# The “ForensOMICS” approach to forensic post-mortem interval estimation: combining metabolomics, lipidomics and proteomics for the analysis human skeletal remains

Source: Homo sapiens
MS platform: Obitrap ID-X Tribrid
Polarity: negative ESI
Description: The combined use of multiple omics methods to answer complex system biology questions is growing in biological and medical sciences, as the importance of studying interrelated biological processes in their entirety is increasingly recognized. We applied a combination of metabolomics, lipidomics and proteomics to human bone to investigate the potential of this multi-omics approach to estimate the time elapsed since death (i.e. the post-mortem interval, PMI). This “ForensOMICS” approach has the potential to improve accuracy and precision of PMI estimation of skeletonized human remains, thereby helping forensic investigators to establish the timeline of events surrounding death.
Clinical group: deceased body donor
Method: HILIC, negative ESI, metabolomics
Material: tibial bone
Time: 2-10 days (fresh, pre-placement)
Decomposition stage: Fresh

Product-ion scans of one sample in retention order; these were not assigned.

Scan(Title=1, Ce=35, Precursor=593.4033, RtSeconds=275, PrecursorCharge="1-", peakList=[(564.7894,0.89),(379.6883,0.88),(319.8467,1.00),(107.0828,0.80)])

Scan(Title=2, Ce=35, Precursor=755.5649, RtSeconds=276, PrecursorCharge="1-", peakList=[(709.4572,0.98),(521.9822,1.00),(190.8982,0.85),(172.0348,0.77),(158.9743,0.74),(123.1332,0.59)])

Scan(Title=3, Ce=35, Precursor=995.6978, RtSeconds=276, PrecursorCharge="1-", peakList=[(815.0423,1.00),(735.6787,0.90),(702.4474,0.82),(555.6932,0.75),(508.5727,0.80),(349.6912,0.72),(282.1117,0.86),(158.8139,0.59),(120.9209,0.54),(118.0056,0.58),(113.0453,0.46),(98.0619,0.44)])

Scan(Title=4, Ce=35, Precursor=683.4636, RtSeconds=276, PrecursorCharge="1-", peakList=[(638.4150,0.56),(531.1224,0.20),(506.3196,1.00),(437.2465,0.17),(337.1437,0.22),(261.9201,0.21),(171.1802,0.16),(169.1510,0.19),(148.0381,0.18),(112.9846,0.63),(110.9714,0.19)])

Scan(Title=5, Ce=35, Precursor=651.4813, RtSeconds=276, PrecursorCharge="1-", peakList=[(651.4768,0.71),(407.7937,0.58),(255.8625,0.63),(209.2543,0.61),(174.9552,1.00),(145.8727,0.61),(125.0966,0.61),(125.0261,0.56),(105.8532,0.53),(88.9061,0.61)])

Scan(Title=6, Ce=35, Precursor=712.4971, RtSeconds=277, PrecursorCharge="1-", peakList=[(224.2894,0.07),(224.2767,0.08),(204.4543,0.07),(173.5926,0.07),(173.4050,1.00),(140.2300,0.07),(129.3084,0.07),(119.9387,0.07),(106.2271,0.07),(82.5829,0.08)])

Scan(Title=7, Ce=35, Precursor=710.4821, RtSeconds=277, peakList=[(558.2253,0.88),(554.8168,1.00),(487.4284,0.92),(470.4304,0.85),(345.6885,0.98),(206.9896,0.83),(183.8539,0.83)])

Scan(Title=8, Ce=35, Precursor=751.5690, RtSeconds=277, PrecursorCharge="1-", peakList=[(751.5679,1.00),(471.3296,0.27),(465.6718,0.15),(297.2408,0.18),(255.2316,0.15),(223.1874,0.11),(159.0646,0.10),(138.1222,0.08),(137.0364,0.10),(130.9164,0.07),(125.0962,0.12),(109.8767,0.06),(107.8579,0.06),(106.9305,0.07),(97.0652,0.39),(84.9508,0.05)])

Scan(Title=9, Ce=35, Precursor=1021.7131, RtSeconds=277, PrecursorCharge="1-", peakList=[(495.7685,0.97),(485.5739,0.86),(326.9701,0.74),(295.2244,0.73),(198.1135,1.00),(129.0625,0.53)])

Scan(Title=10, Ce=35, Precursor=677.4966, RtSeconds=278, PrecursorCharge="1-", peakList=[(511.5919,0.80),(405.1271,0.74),(388.3976,0.70),(290.0134,1.00),(193.1632,0.84),(172.0898,0.71),(133.8658,0.67)])

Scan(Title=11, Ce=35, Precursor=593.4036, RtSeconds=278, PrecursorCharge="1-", peakList=[(520.0381,1.00),(287.9807,0.95),(133.9434,0.89),(103.9837,0.80)])

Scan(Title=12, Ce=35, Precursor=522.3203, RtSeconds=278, peakList=[(318.3512,0.84),(112.9847,1.00),(96.9572,0.85),(89.9463,0.78)])

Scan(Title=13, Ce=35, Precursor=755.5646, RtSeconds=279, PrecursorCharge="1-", peakList=[(291.9323,0.41),(281.2468,1.00),(209.0269,0.38),(158.9742,0.44),(144.8771,0.41),(140.0266,0.37),(124.1296,0.34),(99.0014,0.24),(86.9272,0.22)])

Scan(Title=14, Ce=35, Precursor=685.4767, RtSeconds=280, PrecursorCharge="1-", peakList=[(639.4755,0.60),(639.4182,0.76),(507.3190,1.00),(385.4106,0.43),(332.2883,0.51),(242.0294,0.44),(215.8564,0.47),(187.0262,0.44),(164.8342,0.46),(107.0009,0.43)])

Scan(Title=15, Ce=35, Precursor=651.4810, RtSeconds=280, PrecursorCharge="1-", peakList=[(651.4810,1.00),(628.6594,0.77),(605.2143,0.71),(311.8056,0.67),(289.9873,0.63),(192.9645,0.68),(154.8589,0.61),(80.1032,0.60)])

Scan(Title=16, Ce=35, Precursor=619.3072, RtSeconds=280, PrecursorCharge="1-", peakList=[(483.2990,0.17),(410.8352,0.13),(336.9045,0.13),(158.9746,1.00),(115.9200,0.37),(109.9442,0.11),(100.9329,0.89)])

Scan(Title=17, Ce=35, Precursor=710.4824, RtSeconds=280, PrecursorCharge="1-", peakList=[(656.2170,0.88),(339.9766,0.89),(277.7091,1.00),(219.9304,0.87),(183.8083,0.90),(179.2106,0.78),(164.1860,0.78),(141.9323,0.79),(129.8837,0.85),(106.0347,0.98),(96.9598,0.85)])

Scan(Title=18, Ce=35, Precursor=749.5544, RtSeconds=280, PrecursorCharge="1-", peakList=[(749.5541,1.00),(615.0049,0.10),(572.0396,0.09),(499.3617,0.11),(423.2408,0.11),(402.8418,0.09),(382.9914,0.09),(321.2341,0.08),(295.2261,0.12),(255.2305,0.17),(210.9333,0.07),(205.8744,0.09),(159.0655,0.09),(125.0965,0.15),(113.0237,0.08),(97.0654,0.11),(84.9484,0.04)])

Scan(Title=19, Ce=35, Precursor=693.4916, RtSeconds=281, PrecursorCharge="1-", peakList=[(639.0655,0.57),(403.1632,0.47),(281.2465,1.00),(235.8575,0.53),(223.2751,0.57)])

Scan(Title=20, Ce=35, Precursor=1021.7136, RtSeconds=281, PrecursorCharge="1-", peakList=[(805.1362,0.68),(644.0324,0.66),(632.2684,0.69),(471.5598,0.74),(293.2110,1.00),(281.2460,0.99),(185.8313,0.57),(111.1414,0.43),(100.0874,0.40)])

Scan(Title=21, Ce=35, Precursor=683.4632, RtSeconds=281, peakList=[(653.3528,0.11),(642.9521,0.11),(637.4144,0.54),(505.3185,1.00),(452.2481,0.12),(417.3590,0.10),(304.1592,0.09),(276.0191,0.10),(245.8698,0.09),(193.1258,0.10),(158.9743,0.21),(90.9787,0.09)])

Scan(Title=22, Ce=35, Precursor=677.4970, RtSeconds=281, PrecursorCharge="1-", peakList=[(486.5462,0.62),(468.4879,0.64),(398.4470,0.62),(379.3260,0.69),(348.0381,0.67),(324.3540,0.63),(310.0646,0.68),(250.2181,0.62),(238.2321,0.62),(176.8807,0.60),(153.8522,0.63),(147.8641,0.66),(146.9928,0.59),(141.1667,0.61),(131.1099,0.56),(130.8346,0.65),(125.0963,1.00),(91.0454,0.57)])

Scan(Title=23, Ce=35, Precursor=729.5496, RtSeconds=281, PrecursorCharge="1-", peakList=[(651.3356,0.07),(447.6881,0.07),(246.6855,0.07),(188.3885,0.06),(173.4081,1.00),(173.3989,0.18),(121.5866,0.06),(117.2988,0.06),(116.7380,0.06),(100.2449,0.06),(97.5798,0.06)])

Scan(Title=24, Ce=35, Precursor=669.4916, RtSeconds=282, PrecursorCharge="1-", peakList=[(310.2592,0.86),(250.0791,1.00),(216.0260,0.90),(144.8559,0.81),(106.9619,0.98)])

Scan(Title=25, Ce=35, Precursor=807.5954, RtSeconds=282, peakList=[(788.8638,0.11),(761.4214,0.31),(694.9030,0.11),(629.5159,0.15),(629.3199,0.13),(525.3411,0.13),(511.3612,0.20),(434.9928,0.12),(295.2260,0.38),(281.2471,0.18),(255.2312,0.23),(173.0805,0.11),(158.9745,1.00),(144.0844,0.11),(137.0964,0.10),(115.9199,0.44),(111.0808,0.32),(100.9329,0.80)])

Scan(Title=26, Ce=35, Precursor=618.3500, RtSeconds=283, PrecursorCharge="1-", peakList=[(341.9915,0.32),(278.9140,0.47),(254.1607,0.31),(239.9314,0.32),(158.9746,1.00),(107.0756,0.52),(100.9331,0.43),(76.0391,0.35)])

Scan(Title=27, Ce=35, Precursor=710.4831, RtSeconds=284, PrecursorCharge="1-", peakList=[(504.2398,1.00),(480.8844,0.77),(447.1810,0.83),(329.7128,0.93),(265.2682,0.89),(182.1180,0.81),(162.9771,0.89),(133.1056,0.75),(117.9787,0.86)])

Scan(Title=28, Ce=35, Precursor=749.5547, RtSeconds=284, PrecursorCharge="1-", peakList=[(731.9010,0.62),(691.4336,0.61),(629.2996,0.71),(471.3307,1.00),(455.3703,0.61),(297.2418,0.92),(255.2312,0.99),(159.0654,0.53),(139.1383,0.44),(135.0216,0.42),(108.0267,0.41),(101.0488,0.37),(97.0652,0.86),(95.9611,0.33)])

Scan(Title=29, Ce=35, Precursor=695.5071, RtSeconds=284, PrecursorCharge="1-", peakList=[(676.3691,0.94),(627.5569,0.91),(439.0767,0.89),(188.1782,0.99),(168.1992,0.81),(163.9016,0.89),(85.9892,1.00)])

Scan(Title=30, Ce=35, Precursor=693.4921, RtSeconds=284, peakList=[(647.5306,0.88),(647.3341,0.69),(255.2309,0.58),(233.7764,0.55),(227.2001,1.00),(159.1932,0.64),(158.9173,0.55),(106.9538,0.62),(95.9617,0.66)])

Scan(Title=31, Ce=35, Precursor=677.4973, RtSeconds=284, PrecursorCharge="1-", peakList=[(654.7214,0.19),(367.5978,0.18),(336.3404,0.16),(309.5478,0.15),(256.6213,0.16),(246.7152,0.18),(173.4093,1.00),(173.4001,0.32),(154.2113,0.15),(147.3437,0.15),(147.3335,0.18),(147.3249,0.34),(147.3161,0.66),(147.3050,0.55),(147.2970,0.28),(145.2533,0.15),(125.0962,0.27)])

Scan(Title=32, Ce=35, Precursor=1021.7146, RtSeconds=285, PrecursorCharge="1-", peakList=[(906.8187,0.49),(880.7670,0.45),(872.5330,0.52),(701.8777,0.43),(661.5553,0.42),(418.4958,0.42),(400.0735,0.43),(392.6778,0.43),(309.2061,0.42),(297.2429,0.48),(295.2259,0.94),(293.2112,1.00),(283.0352,0.42),(281.2472,0.64),(238.7326,0.39),(212.0115,0.39),(208.8225,0.39),(162.1043,0.37)])

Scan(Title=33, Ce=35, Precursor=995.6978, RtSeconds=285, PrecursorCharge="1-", peakList=[(633.5835,0.74),(576.2189,0.65),(559.3955,0.68),(549.2098,0.60),(490.7955,0.63),(469.9105,0.64),(396.0250,0.72),(314.9413,0.60),(281.9723,0.73),(255.2312,1.00),(245.9069,0.72),(232.0421,0.58),(179.1423,0.58),(128.9732,0.48),(117.0967,0.53)])

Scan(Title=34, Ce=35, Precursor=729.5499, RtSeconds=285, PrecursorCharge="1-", peakList=[(659.0526,1.00),(646.7419,0.88),(578.8486,0.74),(517.1977,0.84),(423.1557,0.97),(246.7937,0.78),(246.0771,0.78),(165.9851,0.81),(132.1694,0.90),(129.1257,0.74)])

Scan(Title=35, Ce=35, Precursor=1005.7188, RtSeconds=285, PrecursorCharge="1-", peakList=[(797.2318,0.87),(684.2775,0.83),(683.5167,1.00),(463.1561,0.98),(375.8815,0.77),(313.0919,0.75),(310.1465,0.75),(295.2264,0.92),(277.7521,0.68),(233.7882,0.68),(213.8148,0.71),(176.1238,0.63),(153.8271,0.71),(148.0892,0.65),(142.1221,0.64),(116.0101,0.46),(107.0221,0.50),(104.8744,0.50)])

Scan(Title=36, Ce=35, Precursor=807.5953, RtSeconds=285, peakList=[(801.3304,0.23),(761.4209,0.73),(629.5192,0.30),(629.3239,0.28),(525.3411,0.51),(511.3637,0.30),(324.8586,0.21),(295.2259,1.00),(281.2469,0.89),(255.2324,0.23),(247.1161,0.21),(204.7856,0.22),(173.0811,0.48),(158.9746,0.75),(125.0963,0.26),(115.9199,0.33),(111.0808,0.77),(100.9329,0.60)])

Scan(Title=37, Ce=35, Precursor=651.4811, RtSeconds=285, peakList=[(548.3882,0.78),(528.3391,0.85),(519.6215,0.80),(508.7276,0.86),(488.8109,0.80),(483.5330,0.87),(403.0226,0.98),(230.0591,1.00),(226.0768,0.79),(217.1088,0.89),(170.8923,0.80)])

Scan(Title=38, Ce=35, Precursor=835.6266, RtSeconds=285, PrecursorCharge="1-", peakList=[(835.6284,1.00),(789.5919,0.31),(699.5587,0.38),(653.6821,0.27),(474.8936,0.23),(419.6816,0.25),(403.9608,0.22),(392.7411,0.23),(297.2420,0.49),(296.0843,0.20),(255.2315,0.37),(216.8079,0.20),(164.9241,0.17),(152.8321,0.15),(106.9044,0.15),(98.9111,0.12)])

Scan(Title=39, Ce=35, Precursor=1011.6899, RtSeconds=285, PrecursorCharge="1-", peakList=[(908.3965,1.00),(562.1967,0.92),(548.5596,0.92),(540.9901,0.91),(295.9148,0.72),(215.2297,0.75),(130.9944,0.62),(115.0687,0.45)])

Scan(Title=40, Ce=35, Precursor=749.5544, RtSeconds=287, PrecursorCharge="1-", peakList=[(749.5535,1.00),(478.6548,0.12),(378.7113,0.13),(338.7414,0.12),(185.1700,0.10),(125.0963,0.16),(103.9821,0.07),(103.9193,0.07),(92.9574,0.06)])

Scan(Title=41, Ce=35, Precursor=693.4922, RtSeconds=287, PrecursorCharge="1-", peakList=[(569.7873,0.95),(450.6822,1.00),(360.4067,0.85),(201.1364,0.75),(147.0729,0.76)])

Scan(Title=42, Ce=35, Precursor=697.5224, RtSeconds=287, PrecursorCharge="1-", peakList=[(672.8310,0.76),(633.0651,0.69),(612.3903,1.00),(396.7643,0.67),(348.7798,0.77),(285.8714,0.86),(283.2627,0.80),(261.2662,0.59),(205.8049,0.77),(163.1070,0.73),(106.9617,0.80)])

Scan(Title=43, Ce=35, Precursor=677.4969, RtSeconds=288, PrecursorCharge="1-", peakList=[(272.3913,0.08),(230.4317,0.08),(173.4069,1.00),(124.7525,0.11),(106.9562,0.09),(95.2995,0.07)])

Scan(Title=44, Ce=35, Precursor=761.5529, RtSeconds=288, peakList=[(761.5533,1.00),(701.5208,0.70),(506.5183,0.12),(441.7086,0.12),(327.1958,0.12),(309.3302,0.12),(197.1171,0.17),(194.2282,0.10),(179.1068,0.14),(168.0422,0.30),(119.1362,0.09),(110.9745,0.08),(90.0710,0.06)])

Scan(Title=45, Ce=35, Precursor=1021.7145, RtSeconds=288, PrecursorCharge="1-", peakList=[(829.5544,0.39),(295.2267,0.54),(293.2104,1.00),(281.2474,0.38),(279.2334,0.36),(215.8381,0.34),(155.0287,0.28),(142.1136,0.29)])

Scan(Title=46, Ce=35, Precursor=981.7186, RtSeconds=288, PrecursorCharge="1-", peakList=[(891.6168,0.67),(839.0271,0.58),(569.1809,0.65),(543.6674,0.57),(483.1812,0.69),(370.0093,0.64),(255.2326,1.00),(216.7962,0.54),(106.8916,0.34),(100.9329,0.46)])

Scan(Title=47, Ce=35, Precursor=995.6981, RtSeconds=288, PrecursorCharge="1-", peakList=[(900.0468,0.54),(467.1959,0.58),(443.7453,0.58),(437.7279,0.57),(418.9011,0.62),(331.3396,0.43),(290.7281,0.47),(289.8091,0.46),(255.2317,1.00),(211.0063,0.57),(158.9751,0.51),(146.0337,0.40)])

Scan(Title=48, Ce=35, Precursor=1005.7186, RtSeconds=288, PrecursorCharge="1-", peakList=[(682.8003,0.84),(644.7302,1.00),(395.3477,0.93),(281.2463,0.86),(216.0358,0.70),(210.0752,0.76),(175.0488,0.74),(147.1887,0.68),(146.1469,0.68),(145.1114,0.57),(135.9054,0.64),(131.0623,0.54)])

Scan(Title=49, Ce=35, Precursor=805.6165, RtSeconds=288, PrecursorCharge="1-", peakList=[(789.5897,0.35),(761.4222,0.60),(629.5212,0.35),(543.3798,0.36),(525.3383,0.27),(299.2478,0.25),(298.2448,0.39),(297.2411,0.44),(295.2260,0.84),(282.2506,0.46),(281.2469,1.00),(187.0967,0.27),(173.0807,0.34),(158.9741,0.32),(126.0997,0.42),(125.0963,0.90),(111.0808,0.47),(100.9329,0.40)])

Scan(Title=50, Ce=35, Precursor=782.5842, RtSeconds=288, peakList=[(769.9253,0.32),(667.6701,0.33),(331.8324,0.28),(296.2296,0.54),(295.2261,0.42),(265.7746,0.30),(256.2345,0.52),(255.2312,1.00),(173.0813,0.32),(153.9022,0.29),(133.0863,0.25),(125.0965,0.58),(112.0841,0.25),(111.0807,0.81)])

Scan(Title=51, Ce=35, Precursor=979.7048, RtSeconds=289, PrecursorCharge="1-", peakList=[(548.6537,1.00),(522.5520,0.90),(455.9800,0.92),(344.1680,0.75),(328.0329,0.96),(313.0205,0.83),(230.1926,0.82),(228.8289,0.81),(140.9552,0.65),(136.1609,0.56),(131.9846,0.57),(106.9681,0.77)])

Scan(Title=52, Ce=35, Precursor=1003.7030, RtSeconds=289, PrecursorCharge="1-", peakList=[(974.7928,0.86),(815.1875,1.00),(548.4997,0.95),(377.6646,0.96),(193.2316,0.83),(147.9277,0.86),(116.9470,0.53),(106.9337,0.50)])

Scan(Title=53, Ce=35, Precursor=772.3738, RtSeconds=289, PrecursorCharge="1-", peakList=[(738.1418,0.19),(726.4747,0.26),(616.9037,0.21),(594.3798,1.00),(462.2846,0.55),(304.7866,0.16),(158.9744,0.95),(150.0363,0.17),(128.0871,0.12),(116.0522,0.13),(115.9197,0.47),(109.0215,0.10),(106.9604,0.10),(100.9328,0.57)])

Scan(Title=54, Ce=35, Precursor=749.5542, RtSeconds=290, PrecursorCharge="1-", peakList=[(749.5536,1.00),(737.0864,0.12),(643.4152,0.12),(471.3317,0.15),(434.9725,0.10),(395.3307,0.12),(298.0883,0.11),(295.2263,0.13),(281.3263,0.11),(255.2323,0.16),(205.2379,0.10),(200.1432,0.10),(159.0904,0.09),(154.8090,0.09),(148.1229,0.10),(125.0960,0.08),(118.9165,0.08),(97.0653,0.09)])

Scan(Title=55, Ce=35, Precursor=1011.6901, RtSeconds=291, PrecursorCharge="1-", peakList=[(778.3032,0.89),(746.3151,0.72),(731.7640,0.65),(729.7473,0.76),(256.8918,0.61),(255.2319,1.00),(170.9446,0.51),(143.9029,0.49),(105.9536,0.42),(100.9338,0.37)])

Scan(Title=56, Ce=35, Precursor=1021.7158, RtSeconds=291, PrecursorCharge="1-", peakList=[(844.3226,0.39),(596.1965,0.37),(478.3633,0.35),(471.1309,0.43),(297.2416,0.42),(295.2261,1.00),(293.2099,0.96),(174.1978,0.37),(144.1484,0.26),(136.8391,0.28)])

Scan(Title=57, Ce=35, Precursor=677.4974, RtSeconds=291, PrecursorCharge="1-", peakList=[(663.6624,0.91),(566.8806,0.94),(446.3853,1.00),(241.2354,0.96),(226.0277,0.90),(221.7601,0.94),(155.8600,0.94),(120.1077,0.94),(98.0927,0.95)])

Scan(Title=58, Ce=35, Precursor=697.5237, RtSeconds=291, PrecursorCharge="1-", peakList=[(554.3524,0.61),(480.2968,1.00),(345.9369,0.58),(124.9609,0.58)])

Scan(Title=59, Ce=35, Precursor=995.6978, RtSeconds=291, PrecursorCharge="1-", peakList=[(769.8550,0.49),(293.2096,0.61),(255.2318,0.65),(253.2156,1.00),(245.1234,0.43),(234.1512,0.39),(217.1892,0.38),(165.0558,0.32),(127.9626,0.34),(102.9565,0.27),(100.9333,0.27),(99.8832,0.27)])

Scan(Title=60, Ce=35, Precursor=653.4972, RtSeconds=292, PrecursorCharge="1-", peakList=[(377.8211,0.89),(368.2258,0.98),(337.9387,0.96),(324.0106,1.00),(121.0815,1.00),(95.9460,0.87),(95.1266,0.89),(86.9693,0.90)])
